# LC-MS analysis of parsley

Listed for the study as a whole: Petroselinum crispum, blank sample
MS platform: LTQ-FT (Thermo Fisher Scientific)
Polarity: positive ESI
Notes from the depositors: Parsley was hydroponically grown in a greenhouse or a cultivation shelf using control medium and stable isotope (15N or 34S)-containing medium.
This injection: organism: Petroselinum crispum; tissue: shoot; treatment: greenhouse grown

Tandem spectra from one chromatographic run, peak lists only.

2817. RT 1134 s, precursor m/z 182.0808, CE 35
> 136.0066[24]
> 164.9734[100]

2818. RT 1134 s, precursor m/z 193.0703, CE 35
> 94.9780[2]
> 128.9800[8]
> 138.9376[3]
> 146.1510[26]
> 146.9309[100]
> 148.0340[3]
> 151.0195[2]
> 156.9417[51]
> 163.0435[4]
> 175.0328[25]
> 176.0855[4]

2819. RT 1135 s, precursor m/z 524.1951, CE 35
> 167.2034[7]
> 182.0580[100]
> 183.0882[27]
> 270.2097[12]
> 290.0175[7]
> 304.0791[12]
> 306.8986[8]
> 332.1659[6]
> 334.0521[13]
> 336.9858[10]
> 350.0773[24]
> 363.9537[23]
> 378.8220[7]
> 392.3245[6]
> 395.9912[7]
> 397.0814[86]
> 409.9814[6]
> 428.0484[7]
> 479.9269[5]
> 482.0620[5]
> 505.2943[13]
> 508.0496[18]

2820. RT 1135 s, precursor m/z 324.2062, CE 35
> 212.1421[3]
> 268.1333[100]

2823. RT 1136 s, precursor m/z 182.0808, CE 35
> 135.9942[25]
> 164.9694[100]

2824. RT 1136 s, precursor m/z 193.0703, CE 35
> 86.8690[3]
> 116.9679[2]
> 128.9994[10]
> 136.9629[4]
> 138.9273[5]
> 147.0800[100]
> 151.9537[2]
> 156.9551[77]
> 161.0121[2]
> 162.9516[5]
> 175.0974[24]
> 176.1395[4]

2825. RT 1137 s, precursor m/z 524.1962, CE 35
> 165.0654[25]
> 182.0975[100]
> 183.0402[25]
> 243.7770[3]
> 289.9637[4]
> 290.9384[3]
> 303.3737[5]
> 304.2047[4]
> 335.1865[3]
> 344.8771[6]
> 349.2446[12]
> 349.9829[18]
> 363.1053[8]
> 363.9547[8]
> 379.2167[7]
> 392.1976[10]
> 396.9614[40]
> 406.9706[7]
> 458.6690[5]
> 465.4341[5]
> 466.8065[3]
> 467.5091[2]

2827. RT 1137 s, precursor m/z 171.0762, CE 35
> 72.0255[6]
> 88.9076[100]
> 99.0066[11]
> 125.1575[35]
> 126.1337[3]
> 127.1302[2]
> 129.0933[10]
> 136.8649[7]
> 138.9636[45]
> 142.8799[30]
> 152.9687[40]
> 155.8693[3]

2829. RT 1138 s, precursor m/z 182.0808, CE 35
> 136.0009[24]
> 164.9833[100]

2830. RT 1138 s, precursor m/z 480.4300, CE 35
> 147.0932[4]
> 164.9229[17]
> 182.0876[100]
> 351.1279[4]

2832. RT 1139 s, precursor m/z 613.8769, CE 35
> 355.2507[25]
> 357.3280[59]
> 434.1727[37]
> 437.2851[31]
> 438.1133[70]
> 452.1384[33]
> 484.7748[100]
> 551.3828[39]
> 596.1451[74]
> 597.4523[29]

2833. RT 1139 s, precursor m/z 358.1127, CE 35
> 130.1361[5]
> 142.0038[4]
> 150.9911[4]
> 164.0209[9]
> 182.1501[21]
> 196.0979[100]
> 255.3032[5]
> 271.1031[12]
> 286.3158[13]
> 293.2671[13]
> 298.3551[5]
> 311.7049[8]
> 313.8471[9]
> 317.1424[4]
> 322.2975[19]
> 323.1290[10]
> 327.9750[19]
> 329.9612[9]
> 340.3130[54]
> 340.9347[21]
> 344.2812[5]
> 348.9758[22]

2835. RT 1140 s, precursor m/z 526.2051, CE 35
> 164.9234[10]
> 166.1032[9]
> 182.0245[100]
> 183.1143[18]
> 184.0286[17]
> 243.8761[3]
> 334.0209[4]
> 337.2069[2]
> 344.7529[8]
> 348.7413[6]
> 350.0745[8]
> 365.3971[4]
> 395.9999[4]
> 397.0969[25]
> 417.9683[3]
> 427.9979[19]
> 482.0646[4]
> 507.8422[5]

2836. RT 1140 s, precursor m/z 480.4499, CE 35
> 136.0351[4]
> 147.0684[5]
> 165.0299[21]
> 181.9852[100]
> 351.0725[3]
> 462.0743[3]

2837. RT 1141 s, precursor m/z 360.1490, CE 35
> 129.0407[6]
> 130.1196[9]
> 143.8981[4]
> 167.0667[9]
> 211.1983[7]
> 254.9580[10]
> 257.0594[6]
> 269.0985[4]
> 274.2634[8]
> 280.1100[10]
> 284.9768[9]
> 288.7409[8]
> 299.2528[4]
> 300.1162[8]
> 307.9509[6]
> 315.0275[64]
> 317.1002[7]
> 324.9998[3]
> 325.8107[54]
> 330.8649[5]
> 343.2211[100]
> 344.0528[22]

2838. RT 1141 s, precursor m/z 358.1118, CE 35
> 102.0409[3]
> 133.8398[26]
> 160.9313[7]
> 168.8065[7]
> 178.9174[12]
> 181.9782[6]
> 196.1411[78]
> 207.0171[9]
> 210.8241[8]
> 212.0208[7]
> 229.1532[13]
> 242.2273[8]
> 258.9897[6]
> 271.2675[23]
> 298.3702[20]
> 312.1913[30]
> 314.2960[18]
> 326.0164[6]
> 327.9678[5]
> 340.1587[100]
> 341.0649[16]
> 348.8128[5]

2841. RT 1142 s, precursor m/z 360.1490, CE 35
> 126.9607[3]
> 144.8278[4]
> 163.0753[5]
> 179.9920[6]
> 198.1178[8]
> 244.0789[4]
> 262.1853[3]
> 270.1602[4]
> 276.8053[5]
> 289.2436[4]
> 299.9773[16]
> 307.2367[2]
> 311.6982[3]
> 324.7117[100]
> 341.8171[14]
> 343.2336[15]

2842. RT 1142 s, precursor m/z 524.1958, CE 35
> 165.0369[15]
> 182.0797[100]
> 343.8317[5]
> 361.6595[3]

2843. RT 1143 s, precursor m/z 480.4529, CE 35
> 136.0670[2]
> 146.9638[3]
> 165.0766[20]
> 182.0563[100]
> 350.8720[4]

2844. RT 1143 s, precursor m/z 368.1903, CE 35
> 130.0778[100]
> 173.9087[4]
> 188.0011[13]
> 200.0506[8]
> 206.0279[40]
> 239.0908[13]
> 252.2907[6]
> 254.8971[3]
> 278.0782[4]
> 282.1667[7]
> 286.0393[5]
> 293.0675[4]
> 307.9406[4]
> 309.1363[6]
> 321.9823[7]
> 324.0840[9]
> 326.6858[13]
> 338.2341[3]
> 340.2032[8]
> 350.1385[12]
> 351.0155[7]
> 354.1235[4]

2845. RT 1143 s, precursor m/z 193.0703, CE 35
> 118.9396[2]
> 133.0523[3]
> 134.1064[3]
> 135.0315[5]
> 138.0529[2]
> 147.9522[8]
> 157.9338[5]
> 159.0876[3]
> 162.0428[2]
> 163.1637[4]
> 164.2041[4]
> 165.0156[5]
> 166.1414[9]
> 176.0157[30]
> 177.0308[100]
> 178.9715[4]

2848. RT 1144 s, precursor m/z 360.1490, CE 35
> 126.8304[2]
> 162.1912[3]
> 163.0579[4]
> 179.9503[3]
> 195.8824[3]
> 197.1411[3]
> 198.0176[6]
> 243.0911[3]
> 259.0527[3]
> 271.9861[5]
> 278.0095[2]
> 284.0250[4]
> 288.8464[24]
> 299.9457[6]
> 306.9586[11]
> 312.1628[4]
> 313.8276[2]
> 324.1988[45]
> 324.9881[100]
> 342.1396[25]
> 342.8821[77]
> 350.7821[3]

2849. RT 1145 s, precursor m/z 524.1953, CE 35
> 165.0007[14]
> 181.9864[100]

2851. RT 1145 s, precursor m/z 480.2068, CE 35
> 147.0259[3]
> 165.0233[16]
> 182.0155[100]

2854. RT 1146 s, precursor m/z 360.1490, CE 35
> 127.0480[5]
> 162.9901[6]
> 180.1006[6]
> 198.0906[9]
> 269.9910[2]
> 285.2166[3]
> 288.3100[5]
> 288.9603[6]
> 299.9772[10]
> 324.8097[100]
> 337.1801[4]
> 339.6880[2]
> 341.9812[17]
> 342.8667[67]

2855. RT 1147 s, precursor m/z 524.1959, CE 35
> 165.0862[21]
> 182.0850[100]
> 343.9019[4]

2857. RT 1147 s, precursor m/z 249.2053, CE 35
> 100.9318[8]
> 114.8900[38]
> 116.9103[14]
> 172.9990[100]
> 174.9564[7]
> 187.1416[2]
> 189.0698[5]
> 193.0809[4]
> 203.0239[3]
> 231.0997[22]
> 232.0148[3]

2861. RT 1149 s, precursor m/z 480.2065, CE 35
> 136.0648[2]
> 146.9494[6]
> 164.9740[20]
> 182.0251[100]

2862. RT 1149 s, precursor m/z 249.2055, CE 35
> 100.8728[6]
> 114.8431[36]
> 116.9232[14]
> 159.0035[4]
> 160.9134[4]
> 173.0380[100]
> 174.9275[7]
> 189.0031[5]
> 193.1248[5]
> 203.1467[3]
> 204.0796[2]
> 205.0053[2]
> 220.8932[2]
> 230.9974[21]
> 231.9419[4]

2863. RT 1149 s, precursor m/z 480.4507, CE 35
> 147.0502[4]
> 165.0429[18]
> 182.0444[100]

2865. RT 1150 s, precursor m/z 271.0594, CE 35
> 109.0851[5]
> 118.9389[11]
> 120.9800[8]
> 144.9170[16]
> 146.9224[6]
> 153.0056[100]
> 154.1188[4]
> 162.9979[10]
> 176.9430[4]
> 187.0776[4]
> 197.2172[5]
> 203.0181[35]
> 215.0687[4]
> 225.2650[15]
> 229.0929[27]
> 229.9675[53]
> 235.2189[4]
> 243.0853[16]
> 247.9244[6]
> 252.1951[14]
> 253.1353[46]
> 254.1087[6]

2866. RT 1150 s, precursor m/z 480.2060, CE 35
> 135.9981[3]
> 164.9738[21]
> 182.0525[100]

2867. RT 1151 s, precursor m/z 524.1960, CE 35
> 165.0416[12]
> 166.9304[3]
> 182.0695[100]
> 183.0477[22]
> 184.0785[22]
> 309.2667[2]
> 332.9080[3]
> 334.2864[3]
> 336.6583[3]
> 337.7894[3]
> 350.0352[20]
> 362.7333[2]
> 367.9683[7]
> 378.9044[7]
> 392.3165[5]
> 395.7081[5]
> 397.1204[2]
> 427.9558[5]
> 462.2964[3]
> 463.0454[3]
> 493.9897[5]
> 508.5255[5]

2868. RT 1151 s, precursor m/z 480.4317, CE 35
> 146.9940[3]
> 165.0768[17]
> 181.9996[100]

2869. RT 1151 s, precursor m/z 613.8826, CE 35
> 395.0529[29]
> 432.3136[14]
> 438.1768[11]
> 482.1958[14]
> 483.7968[100]
> 484.7473[62]
> 540.7086[27]
> 597.0205[26]

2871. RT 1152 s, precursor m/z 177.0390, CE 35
> 94.9723[5]
> 128.9948[7]
> 140.9037[100]

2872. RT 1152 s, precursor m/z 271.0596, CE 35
> 118.9322[8]
> 145.0099[12]
> 152.9406[100]
> 154.1077[6]
> 158.1710[4]
> 177.1285[5]
> 183.1075[4]
> 189.0985[4]
> 199.1279[4]
> 203.0274[46]
> 207.2562[4]
> 211.2273[4]
> 215.1060[5]
> 225.0704[25]
> 229.0661[37]
> 230.0439[41]
> 234.1705[4]
> 241.0231[6]
> 243.0831[18]
> 252.0959[18]
> 253.0676[51]
> 254.1704[4]

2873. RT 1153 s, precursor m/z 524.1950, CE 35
> 160.0293[3]
> 164.9444[29]
> 166.0079[7]
> 182.0367[100]
> 183.0462[34]
> 183.8928[25]
> 303.9979[7]
> 318.1918[3]
> 344.2107[9]
> 345.0536[5]
> 349.9091[14]
> 351.2733[4]
> 360.2492[13]
> 361.2849[3]
> 364.1721[5]
> 391.8726[3]
> 396.0919[10]
> 396.9534[8]
> 421.7459[3]
> 427.9943[10]
> 463.2001[12]
> 507.7911[9]

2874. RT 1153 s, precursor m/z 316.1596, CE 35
> 127.0643[4]
> 129.8820[17]
> 136.8475[85]
> 154.1509[4]
> 182.0753[57]
> 187.1652[5]
> 203.1105[4]
> 213.1484[4]
> 247.2021[3]
> 251.9024[8]
> 256.1820[6]
> 268.9815[4]
> 270.0679[22]
> 271.1021[10]
> 272.0751[12]
> 272.8754[5]
> 273.9754[11]
> 274.9411[66]
> 296.3546[4]
> 299.0671[100]
> 302.3136[4]
> 310.0594[8]

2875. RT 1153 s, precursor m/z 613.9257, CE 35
> 437.1724[31]
> 485.2108[100]
> 595.2444[84]
> 596.2419[17]

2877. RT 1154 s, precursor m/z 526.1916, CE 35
> 164.9451[12]
> 182.0544[100]
> 183.0656[31]
> 184.1046[32]
> 334.0854[6]
> 345.0568[16]
> 346.1833[3]
> 350.0823[25]
> 381.4015[6]
> 396.9570[9]
> 425.8652[4]
> 428.0609[5]
> 480.2589[3]
> 508.2609[15]

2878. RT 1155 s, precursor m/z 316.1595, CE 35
> 131.1198[2]
> 136.9955[34]
> 154.1501[7]
> 158.9788[3]
> 173.0892[4]
> 182.2256[18]
> 187.0341[3]
> 239.0250[3]
> 254.0455[2]
> 255.0428[4]
> 257.0316[4]
> 258.1620[3]
> 265.9159[3]
> 269.9888[25]
> 272.0152[6]
> 274.9955[14]
> 281.1098[6]
> 295.9004[3]
> 298.0792[68]
> 298.8051[100]
> 302.0129[3]
> 307.1296[4]

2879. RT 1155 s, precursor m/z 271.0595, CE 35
> 118.9856[5]
> 121.1180[9]
> 145.0744[16]
> 147.0054[6]
> 152.9904[100]
> 154.0746[8]
> 163.0481[7]
> 184.1241[6]
> 185.1199[6]
> 190.1615[4]
> 201.1086[4]
> 202.9515[44]
> 206.0387[5]
> 211.0669[13]
> 225.1517[23]
> 226.0918[5]
> 229.0926[29]
> 229.9794[32]
> 235.0458[8]
> 240.9182[4]
> 243.1372[13]
> 253.2697[29]

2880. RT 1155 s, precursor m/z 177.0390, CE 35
> 95.0020[5]
> 128.9641[7]
> 140.9375[100]
> 158.8066[5]

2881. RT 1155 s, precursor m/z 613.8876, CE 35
> 431.9878[32]
> 481.2035[58]
> 578.8060[62]
> 597.2327[100]

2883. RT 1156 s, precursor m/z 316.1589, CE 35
> 119.0347[2]
> 130.0009[5]
> 136.8646[34]
> 173.0404[3]
> 182.0230[11]
> 187.1335[3]
> 227.8379[3]
> 253.1999[3]
> 255.7116[4]
> 269.7515[7]
> 271.2519[4]
> 273.1972[4]
> 274.0580[4]
> 274.9764[21]
> 279.9032[3]
> 287.9674[4]
> 298.1120[20]
> 298.8484[100]
> 301.0706[3]

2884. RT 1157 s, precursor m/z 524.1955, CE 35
> 164.9225[11]
> 182.0804[100]
> 182.8095[14]
> 184.2253[4]
> 244.2405[4]
> 289.0878[2]
> 306.1093[8]
> 334.0063[4]
> 336.2997[2]
> 350.0880[12]
> 363.9636[2]
> 392.0892[13]
> 397.0809[23]
> 427.9234[7]
> 443.9743[3]

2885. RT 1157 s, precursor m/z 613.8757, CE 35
> 355.3601[64]
> 358.2766[100]
> 376.3776[41]
> 508.9197[41]
> 515.7883[75]
> 565.0170[83]
> 594.7355[22]

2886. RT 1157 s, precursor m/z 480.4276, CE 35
> 136.0613[3]
> 147.0129[3]
> 164.9560[18]
> 182.0465[100]

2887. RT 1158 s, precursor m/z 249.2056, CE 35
> 100.8966[6]
> 115.0228[32]
> 116.9600[13]
> 159.1030[2]
> 172.9673[100]
> 174.7903[10]
> 189.0246[4]
> 190.9687[2]
> 193.1261[2]
> 203.0933[3]
> 204.7597[5]
> 212.9262[2]
> 230.9405[21]

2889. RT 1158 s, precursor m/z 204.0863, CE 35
> 59.9864[88]
> 82.9711[5]
> 84.0535[4]
> 84.9301[23]
> 95.8729[17]
> 96.8671[5]
> 113.9919[59]
> 126.0267[47]
> 126.8619[7]
> 137.9831[19]
> 144.0022[20]
> 145.0180[79]
> 150.0730[6]
> 156.0428[25]
> 158.1137[7]
> 162.0353[13]
> 163.0215[26]
> 168.0081[100]
> 180.9484[12]
> 186.1007[63]
> 187.0056[38]
> 194.9816[4]

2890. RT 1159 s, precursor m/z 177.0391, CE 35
> 94.9776[5]
> 129.0115[7]
> 140.9230[100]
> 158.8158[5]

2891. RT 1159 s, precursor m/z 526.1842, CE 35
> 165.0722[19]
> 166.0502[6]
> 182.0193[100]
> 183.1932[18]
> 183.9471[18]
> 285.8301[4]
> 336.0973[5]
> 344.2073[9]
> 350.1481[10]
> 352.1548[9]
> 362.1222[2]
> 364.0833[2]
> 383.8507[8]
> 391.8047[3]
> 397.1466[49]
> 406.1730[3]
> 412.0637[3]
> 414.1028[3]
> 428.1291[17]
> 465.7652[3]
> 508.3132[6]

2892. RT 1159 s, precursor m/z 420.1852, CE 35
> 136.0379[7]
> 165.0190[13]
> 181.9781[100]

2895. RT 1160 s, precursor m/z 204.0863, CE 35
> 59.9173[100]
> 83.0446[3]
> 84.8665[14]
> 95.8799[16]
> 96.9798[6]
> 98.9138[3]
> 109.9998[4]
> 113.9769[58]
> 126.0169[57]
> 126.9066[10]
> 137.9997[18]
> 143.9561[16]
> 144.8974[88]
> 150.0759[4]
> 156.0349[25]
> 158.0872[7]
> 162.0255[10]
> 162.9877[29]
> 168.0547[89]
> 181.0377[7]
> 185.9513[85]
> 187.0137[33]

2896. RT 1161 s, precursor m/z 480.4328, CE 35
> 136.0386[2]
> 147.0181[5]
> 165.0151[15]
> 182.1054[100]

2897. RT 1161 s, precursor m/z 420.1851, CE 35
> 135.9646[9]
> 146.9855[3]
> 165.0606[12]
> 182.0673[100]
> 402.2311[2]

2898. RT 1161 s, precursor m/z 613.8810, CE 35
> 357.1465[20]
> 433.0137[23]
> 451.2200[18]
> 452.4385[22]
> 479.9304[21]
> 484.0598[28]
> 485.2183[100]

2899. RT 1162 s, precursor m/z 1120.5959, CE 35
> 553.4023[70]
> 666.2245[44]
> 678.0265[32]
> 789.9561[49]
> 875.8687[51]
> 890.2706[53]
> 989.9681[100]

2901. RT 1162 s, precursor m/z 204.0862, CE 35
> 59.9125[100]
> 83.0595[4]
> 83.9677[3]
> 84.9342[15]
> 96.9767[6]
> 110.0073[4]
> 113.9586[60]
> 125.9861[42]
> 127.0301[7]
> 137.9887[17]
> 143.8980[17]
> 145.0607[83]
> 150.0853[12]
> 156.0604[29]
> 158.0220[15]
> 162.0882[9]
> 162.9276[25]
> 167.9518[98]
> 176.0330[5]
> 181.0155[3]
> 185.9851[81]
> 186.9076[33]
